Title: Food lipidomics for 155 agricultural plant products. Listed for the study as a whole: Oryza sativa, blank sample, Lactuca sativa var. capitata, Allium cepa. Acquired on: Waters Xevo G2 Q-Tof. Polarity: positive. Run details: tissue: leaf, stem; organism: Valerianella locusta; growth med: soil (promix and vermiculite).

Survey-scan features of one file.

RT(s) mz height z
545 147.9285 6.4e2 -
545 930.8493 8.0e2 -
545 943.8458 7.7e2 -
545 781.5055 5.7e2 -
545 970.8598 4.9e2 1
545 425.8018 3.9e2 -
545 989.8812 2.7e2 -
545 535.4294 5.4e2 -
545 691.4980 4.4e2 -
545 917.8406 2.8e2 -
545 199.1684 2.7e2 -
546 409.3877 1.2e3 -
546 190.9546 8.2e2 -
546 944.8370 6.7e2 -
546 894.5343 5.6e2 1
546 969.8801 4.4e2 -
546 714.4669 3.3e2 -
546 905.8270 2.7e2 -
546 758.5666 5.8e2 1
546 427.3750 3.9e2 -
546 780.5670 2.8e2 -
546 945.8609 3.1e2 -
547 391.2826 1.5e3 -
547 834.7371 9.3e2 1
547 111.0938 4.1e2 -
547 933.7784 4.1e2 1
547 782.5504 3.7e2 -
547 398.3779 3.4e2 -
548 1004.8412 8.6e2 -
548 802.7551 4.7e2 -
548 712.4970 3.8e2 -
548 738.7017 2.8e2 -
548 893.5490 6.0e2 -
548 856.8192 4.1e2 -
548 1021.8959 3.1e2 -
549 680.6410 1.2e3 -
549 536.4295 1.0e3 -
549 392.2946 5.1e2 -
549 1069.7402 4.3e2 -
549 695.4571 4.0e2 -
549 241.2002 3.6e2 -
549 843.7867 3.1e2 -
549 891.8106 3.0e2 -
549 885.8015 2.9e2 -
549 714.5013 7.1e2 -
549 780.5501 5.4e2 -
549 1019.8596 4.4e2 -
549 895.8312 3.7e2 -
550 854.7934 1.2e3 1
550 681.6158 3.0e2 -
551 967.8598 6.5e2 -
551 916.8240 4.6e2 -
551 1020.8836 3.3e2 -
551 850.7123 2.8e2 -
551 383.3701 1.3e3 1
551 894.5261 7.3e2 -
551 424.4025 7.1e2 -
551 681.6434 6.2e2 -
551 747.6080 6.0e2 -
551 149.9338 9.1e2 -
551 928.8168 8.2e2 -
551 610.6420 3.3e2 -
551 241.2050 3.2e2 -
551 762.7069 2.7e2 -
552 537.4359 7.3e2 -
552 1035.8807 5.3e2 -
552 1062.8921 4.1e2 -
552 1024.9008 3.1e2 -
552 714.5076 6.7e2 -
552 1083.6973 3.8e2 -
552 980.8876 3.7e2 -
552 908.5273 3.5e2 -
552 833.7354 3.4e2 -
552 748.6015 3.4e2 -
553 966.8459 1.4e3 -
553 167.0335 4.0e2 -
553 537.4613 3.7e2 -
553 879.8373 3.7e2 -
553 756.5682 3.1e2 -
553 895.5699 3.0e2 -
553 831.7253 2.9e2 -
553 167.0368 4.0e2 -
553 1007.8802 3.2e2 1
553 199.1704 3.1e2 -
553 850.6120 2.8e2 -
553 680.6342 1.4e3 -
553 424.3957 9.1e2 -
553 279.1603 4.8e2 -
553 692.6185 3.3e2 -
553 873.5643 3.2e2 -
553 879.0512 2.7e2 -
554 852.7925 7.3e2 1
554 995.8765 7.0e2 -
554 1023.8921 6.3e2 -
554 959.7957 5.7e2 -
554 756.5474 5.6e2 -
554 782.5752 3.4e2 -
554 784.5732 2.9e2 -
554 689.6248 2.8e2 -
554 190.9602 8.0e2 -
